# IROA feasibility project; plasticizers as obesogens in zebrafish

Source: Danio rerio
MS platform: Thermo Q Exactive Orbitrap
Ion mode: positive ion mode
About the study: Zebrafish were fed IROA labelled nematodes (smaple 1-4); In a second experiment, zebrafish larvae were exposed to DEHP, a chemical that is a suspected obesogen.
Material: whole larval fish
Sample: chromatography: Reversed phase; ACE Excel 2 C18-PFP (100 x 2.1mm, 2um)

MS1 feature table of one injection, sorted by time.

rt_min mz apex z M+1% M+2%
0.16 96.002 9.6e4 - - -
0.17 186.956 1.8e5 - - -
0.17 113.060 4.1e4 - - -
0.18 94.005 2.5e5 - - -
0.18 88.039 1.2e5 - - -
0.18 101.059 8.4e4 - - -
0.18 114.971 6.1e4 - - -
0.18 163.964 5.2e4 - - -
0.19 115.075 8.6e4 - - -
0.20 90.976 9.9e4 - - -
0.21 118.050 4.8e4 - - -
0.21 104.034 4.2e4 - - -
0.21 148.039 7.1e4 1 12 -
0.23 100.039 1.2e5 - - -
0.25 119.081 1.7e5 - - -
0.28 129.963 4.1e4 - - -
0.30 127.967 6.5e4 - - -
0.31 177.980 5.0e4 - - -
0.39 88.076 1.5e5 - - -
0.40 120.077 7.6e4 - - -
0.44 157.973 8.3e4 - - -
0.48 141.072 3.8e4 - - -
0.50 98.984 2.3e5 - - -
0.50 141.978 8.3e4 - - -
0.50 193.989 8.1e4 - - -
0.52 167.977 7.2e4 - - -
0.55 123.044 4.6e4 - - -
0.55 166.029 8.8e4 - - -
0.55 121.072 3.8e4 - - -
0.56 97.008 3.1e5 - - -
0.56 198.001 1.8e5 - - -
0.56 161.050 1.6e5 - - -
0.56 152.997 1.3e5 - - -
0.56 174.984 1.3e5 - - -
0.56 138.034 1.2e5 - - -
0.56 184.969 9.3e4 - - -
0.56 199.029 8.0e4 - - -
0.56 201.992 6.5e4 - - -
0.56 134.003 6.5e4 - - -
0.56 171.034 6.2e4 - - -
0.56 124.019 5.3e4 - - -
0.56 119.040 4.3e4 - - -
0.56 149.014 4.0e4 - - -
0.56 222.960 3.8e4 - - -
0.56 172.018 1.1e5 - - -
0.56 106.008 8.2e4 - - -
0.56 116.976 7.4e4 - - -
0.56 88.981 5.4e4 - - -
0.57 70.514 5.4e4 - - -
0.57 134.986 2.2e5 - - -
0.57 207.985 1.1e5 - - -
0.58 84.038 2.4e5 - - -
0.58 215.993 2.3e5 1 12 -
0.58 89.035 1.6e5 - - -
0.58 74.530 1.5e5 - - -
0.58 179.990 1.0e5 - - -
0.58 138.986 8.8e4 - - -
0.58 224.955 5.1e4 - - -
0.58 103.526 4.9e4 - - -
0.58 169.976 2.1e5 - - -
0.58 195.025 1.7e5 1 12 -
0.58 172.009 1.5e5 1 17 -
0.58 155.030 1.3e5 - - -
0.58 231.970 1.3e5 - - -
0.58 219.985 9.9e4 - - -
0.58 126.983 8.2e4 - - -
0.58 132.489 8.1e4 - - -
0.58 80.034 7.8e4 - - -
0.58 208.954 6.4e4 - - -
0.58 85.963 6.2e4 - - -
0.58 142.989 2.5e5 - - -
0.58 84.011 2.4e5 - - -
0.58 198.940 2.3e5 1 9 -
0.58 71.029 2.1e5 - - -
0.58 147.989 1.8e5 - - -
0.58 243.000 1.7e5 - - -
0.58 147.025 1.6e5 - - -
0.58 211.002 1.5e5 - - -
0.58 139.527 1.3e5 - - -
0.58 92.043 1.2e5 - - -
0.58 200.973 1.2e5 - - -
0.58 165.051 1.1e5 - - -
0.58 279.910 1.1e5 - - -
0.58 79.516 9.4e4 - - -
0.58 146.508 9.3e4 - - -
0.58 114.497 8.6e4 - - -
0.58 141.006 8.4e4 - - -
0.58 104.523 8.4e4 - - -
0.58 128.520 8.2e4 - - -
0.58 131.481 8.2e4 - - -
0.58 220.981 7.0e4 - - -
0.58 71.011 6.3e4 - - -
0.58 102.532 5.8e4 - - -
0.58 265.929 5.6e4 - - -
0.58 164.040 5.2e4 - - -
0.58 208.989 4.4e4 - - -
0.59 84.038 3.1e5 - - -
0.59 218.983 3.1e5 - - -
0.59 118.984 3.0e5 - - -
0.59 185.023 2.9e5 - - -
0.59 95.044 2.7e5 - - -
0.59 232.928 2.6e5 - - -
0.59 120.981 2.5e5 - - -
0.59 233.967 2.5e5 - - -
0.59 100.029 2.5e5 - - -
0.59 88.525 2.4e5 - - -
0.59 114.987 2.4e5 1 12 27
0.59 223.989 2.2e5 - - -
0.59 142.035 2.1e5 - - -
0.59 234.961 2.1e5 - - -
0.59 99.003 2.0e5 - - -
0.59 217.988 2.0e5 - - -
0.59 177.957 1.8e5 - - -
0.59 89.545 1.7e5 - - -
0.59 243.996 1.5e5 - - -
0.59 105.963 1.3e5 - - -
0.59 123.013 1.3e5 - - -
0.59 147.516 1.2e5 - - -
0.59 100.529 1.1e5 - - -
0.59 281.942 9.8e4 - - -
0.59 171.006 9.7e4 - - -
0.59 80.016 9.1e4 - - -
0.59 263.933 8.9e4 - - -
0.59 151.994 8.7e4 - - -
0.59 92.040 8.5e4 - - -
0.59 203.034 8.1e4 - - -
0.59 123.483 7.7e4 - - -
0.59 273.953 7.6e4 - - -
0.59 102.518 7.2e4 - - -
0.59 283.940 6.8e4 - - -
0.59 181.987 5.6e4 - - -
0.59 285.939 5.5e4 - - -
0.59 116.002 5.4e4 - - -
0.59 192.940 5.3e4 - - -
0.59 127.504 5.1e4 - - -
0.59 256.894 4.5e4 - - -
0.59 102.535 2.5e5 - - -
0.59 255.944 2.5e5 - - -
0.59 94.546 2.1e5 - - -
0.59 97.991 1.7e5 - - -
0.59 74.531 1.7e5 - - -
0.59 114.004 1.7e5 - - -
0.59 134.992 1.6e5 - - -
0.59 127.002 1.5e5 - - -
0.59 133.983 1.4e5 - - -
0.59 92.541 1.4e5 - - -
0.59 74.032 1.4e5 - - -
0.59 99.055 1.2e5 - - -
0.59 210.950 1.2e5 - - -
0.59 154.497 1.2e5 - - -
0.59 118.035 1.2e5 - - -
0.59 126.998 1.1e5 - - -
0.59 170.040 1.1e5 - - -
0.59 173.030 1.1e5 - - -
0.59 195.926 1.0e5 - - -
0.59 72.009 1.0e5 - - -
0.59 196.927 1.0e5 - - -
0.59 93.024 1.0e5 - - -
0.59 140.961 9.7e4 - - -
0.59 117.990 9.5e4 - - -
0.59 137.007 8.7e4 - - -
0.59 265.014 8.2e4 - - -
0.59 190.002 8.2e4 - - -
0.59 118.484 8.0e4 - - -
0.59 182.902 7.6e4 - - -
0.59 115.495 7.5e4 - - -
0.59 260.010 7.3e4 - - -
0.59 140.002 7.3e4 - - -
0.59 124.988 7.3e4 - - -
0.59 163.045 7.3e4 - - -
0.59 104.030 6.9e4 - - -
0.59 224.989 6.7e4 - - -
0.59 201.928 6.4e4 - - -
0.59 80.988 6.1e4 - - -
0.59 186.019 6.0e4 - - -
0.59 250.938 6.0e4 - - -
0.59 133.976 5.9e4 - - -
0.59 84.035 5.7e4 - - -
0.59 98.471 5.7e4 - - -
0.59 328.897 5.4e4 - - -
0.59 271.915 5.3e4 - - -
0.59 140.029 5.3e4 - - -
0.59 106.037 5.1e4 - - -
0.59 225.986 5.1e4 - - -
0.59 146.975 5.1e4 - - -
0.59 98.035 4.9e4 - - -
0.59 267.928 4.7e4 - - -
0.59 257.976 2.9e5 1 10 16
0.59 104.008 2.8e5 - - -
0.59 97.534 2.4e5 - - -
0.59 70.514 2.3e5 - - -
0.59 197.926 2.1e5 - - -
0.59 199.927 2.0e5 - - -
0.59 88.521 2.0e5 - - -
0.59 90.020 1.7e5 - - -
0.59 124.500 1.5e5 - - -
0.59 107.960 1.1e5 - - -
0.59 70.980 1.1e5 - - -
0.59 136.509 1.0e5 - - -
0.59 96.526 9.9e4 - - -
0.59 93.015 9.5e4 - - -
0.59 106.539 8.5e4 - - -
0.59 86.026 7.7e4 - - -
0.59 235.962 6.8e4 - - -
0.59 130.492 6.7e4 - - -
0.59 92.024 6.5e4 - - -
0.59 123.008 6.2e4 - - -
0.59 170.029 5.9e4 - - -
0.59 238.883 5.7e4 - - -
0.59 95.031 5.4e4 - - -
0.59 283.905 5.4e4 - - -
0.59 114.478 5.3e4 - - -
0.59 130.997 5.3e4 - - -
0.59 106.963 5.2e4 - - -
0.59 111.541 5.1e4 - - -
0.59 281.908 4.8e4 - - -
0.59 139.018 4.7e4 - - -
0.59 182.948 4.3e4 - - -
0.60 97.029 2.7e5 - - -
0.60 108.536 1.6e5 - - -
0.60 187.986 1.6e5 - - -
0.60 94.521 1.5e5 - - -
0.60 198.928 9.4e4 - - -
0.60 187.056 8.2e4 - - -
0.60 139.497 5.9e4 - - -
0.60 261.005 5.9e4 - - -
0.60 93.513 5.3e4 - - -
0.60 80.993 4.7e4 - - -
0.60 113.528 4.2e4 - - -
0.60 94.530 3.9e4 - - -
0.60 154.941 7.4e4 - - -
0.60 136.931 6.1e4 - - -
0.60 107.476 4.5e4 - - -
0.60 143.003 4.4e4 - - -
0.60 240.953 4.0e4 - - -
0.60 122.476 3.9e4 - - -
0.60 159.016 3.8e4 - - -
0.60 195.967 1.3e5 - - -
0.61 119.001 8.9e4 - - -
0.62 99.513 3.9e4 - - -
0.63 115.086 2.8e5 1 5 -
0.63 201.993 2.0e5 - - -
0.63 84.081 1.2e5 - - -
0.63 173.997 7.8e4 - - -
0.63 124.015 5.2e4 - - -
0.63 129.102 9.1e4 - - -
0.63 148.110 7.2e4 - - -
0.63 231.065 7.0e4 - - -
0.63 204.957 6.4e4 - - -
0.63 124.037 5.8e4 - - -
0.64 155.079 2.2e5 - - -
0.64 272.944 4.3e4 - - -
0.64 288.921 3.0e5 1 4 -
0.64 83.022 3.0e5 - - -
0.64 170.957 1.6e5 - - -
0.64 177.061 1.4e5 - - -
0.64 327.051 1.3e5 - - -
0.64 356.908 1.0e5 - - -
0.64 216.922 9.0e4 - - -
0.64 80.948 7.7e4 - - -
0.64 424.895 6.3e4 - - -
0.64 634.873 4.9e4 - - -
0.64 193.974 4.6e4 - - -
0.64 446.885 3.0e5 1 8 9
0.64 430.914 2.3e5 1 8 -
0.64 304.896 1.9e5 - - -
0.64 207.051 1.8e5 1 9 7
0.64 514.876 1.4e5 - - -
0.64 134.966 1.2e5 - - -
0.64 498.901 1.2e5 - - -
0.64 156.948 1.1e5 - - -
0.64 582.861 1.0e5 - - -
0.64 185.068 1.0e5 - - -
0.64 172.922 8.1e4 - - -
0.64 566.887 8.0e4 - - -
0.64 343.024 7.9e4 - - -
0.64 372.883 7.5e4 - - -
0.64 650.848 6.4e4 - - -
0.64 275.037 6.0e4 - - -
0.64 718.837 5.7e4 - - -
0.64 440.871 5.7e4 - - -
0.64 193.034 5.1e4 - - -
0.64 734.810 4.2e4 - - -
0.64 464.860 4.1e4 - - -
0.64 171.053 3.9e4 - - -
0.64 702.861 3.8e4 - - -
0.65 326.886 3.1e5 - - -
0.65 462.860 2.4e5 - - -
0.65 236.907 1.2e5 - - -
0.65 530.847 1.0e5 - - -
0.65 410.849 9.8e4 - - -
0.65 478.833 9.7e4 - - -
0.65 206.886 9.4e4 - - -
0.65 276.870 8.7e4 - - -
0.65 232.896 8.4e4 - - -
0.65 342.861 7.9e4 - - -
0.65 79.990 7.3e4 - - -
0.65 598.838 7.1e4 - - -
0.65 320.868 6.7e4 - - -
0.65 666.823 5.8e4 - - -
0.65 150.940 5.8e4 - - -
0.65 546.824 4.9e4 - - -
0.65 193.131 4.8e4 - - -
0.65 328.885 4.7e4 - - -
0.65 105.042 4.3e4 - - -
0.65 98.000 7.5e4 - - -
0.65 351.988 7.2e4 - - -
0.65 112.895 7.0e4 - - -
0.65 336.013 6.8e4 - - -
0.65 96.922 6.2e4 - - -
0.66 168.077 1.1e5 - - -
0.66 268.027 1.0e5 - - -
0.66 284.000 6.8e4 - - -
0.66 231.989 6.3e4 - - -
0.66 164.921 6.1e4 - - -
0.66 98.996 4.5e4 - - -
0.66 194.033 2.8e5 1 8 9
0.66 120.003 1.2e5 - - -
0.66 240.029 6.0e4 - - -
0.66 180.894 5.9e4 - - -
0.67 239.069 1.7e5 1 8 -
0.67 142.938 1.3e5 - - -
0.67 277.077 9.9e4 - - -
0.67 164.929 7.2e4 - - -
0.67 165.987 6.5e4 - - -
0.67 180.903 6.4e4 - - -
0.67 135.977 5.5e4 - - -
0.67 142.948 2.5e5 - - -
0.67 274.931 2.2e5 - - -
0.67 150.014 1.8e5 - - -
0.67 164.008 1.5e5 - - -
0.67 196.954 1.5e5 - - -
0.67 235.057 1.5e5 - - -
0.67 158.922 1.3e5 - - -
0.67 224.057 1.1e5 - - -
0.67 219.082 9.1e4 - - -
0.67 290.905 5.8e4 - - -
0.67 179.982 3.9e4 - - -
0.67 352.908 3.8e4 - - -
0.67 128.032 2.3e5 - - -
0.67 147.989 8.0e4 - - -
0.67 143.051 7.7e4 - - -
0.67 323.074 7.3e4 - - -
0.67 395.190 5.9e4 - - -
0.67 153.555 4.9e4 - - -
0.67 145.988 3.9e4 - - -
0.68 145.487 3.0e5 - - -
0.68 163.063 2.6e5 - - -
0.68 206.081 1.5e5 - - -
0.68 283.018 9.8e4 - - -
0.68 133.544 8.9e4 - - -
0.68 200.013 8.5e4 - - -
0.68 152.057 7.2e4 - - -
0.68 287.032 6.6e4 - - -
0.68 223.074 6.1e4 - - -
0.68 162.043 6.1e4 - - -
0.68 82.052 4.7e4 - - -
0.68 145.098 4.7e4 - - -
0.68 129.014 4.6e4 - - -
0.68 373.208 3.8e4 - - -
0.68 169.097 3.1e5 - - -
0.68 161.128 2.8e5 1 7 -
0.68 171.025 2.7e5 - - -
0.68 86.065 2.2e5 - - -
0.68 157.074 1.9e5 - - -
0.68 269.975 1.8e5 - - -
0.68 182.533 1.6e5 - - -
0.68 136.482 1.5e5 - - -
0.68 203.129 1.4e5 - - -
0.68 172.952 1.2e5 - - -
0.68 131.064 1.1e5 - - -
0.68 113.053 1.1e5 - - -
0.68 70.065 1.0e5 - - -
0.68 186.101 9.1e4 - - -
0.68 150.536 8.5e4 - - -
0.68 262.139 8.0e4 - - -
0.68 151.052 7.5e4 - - -
0.68 180.029 6.8e4 - - -
0.68 104.075 6.7e4 - - -
0.68 164.957 6.3e4 - - -
0.68 314.904 6.3e4 - - -
0.68 234.956 6.1e4 - - -
0.68 334.898 5.8e4 - - -
0.68 158.092 5.8e4 - - -
0.68 163.977 5.4e4 - - -
0.68 213.978 5.2e4 - - -
0.68 241.974 4.9e4 - - -
0.68 255.070 4.8e4 - - -
0.68 252.950 4.6e4 - - -
0.68 234.939 4.5e4 - - -
0.68 171.016 4.1e4 - - -
0.68 129.576 3.8e4 - - -
0.69 197.988 3.2e5 - - -
0.69 154.941 2.6e5 - - -
0.69 294.905 2.3e5 - - -
0.69 136.931 2.3e5 - - -
0.69 236.927 2.2e5 - - -
0.69 193.081 2.1e5 - - -
0.69 155.043 1.9e5 - - -
0.69 193.929 1.5e5 - - -
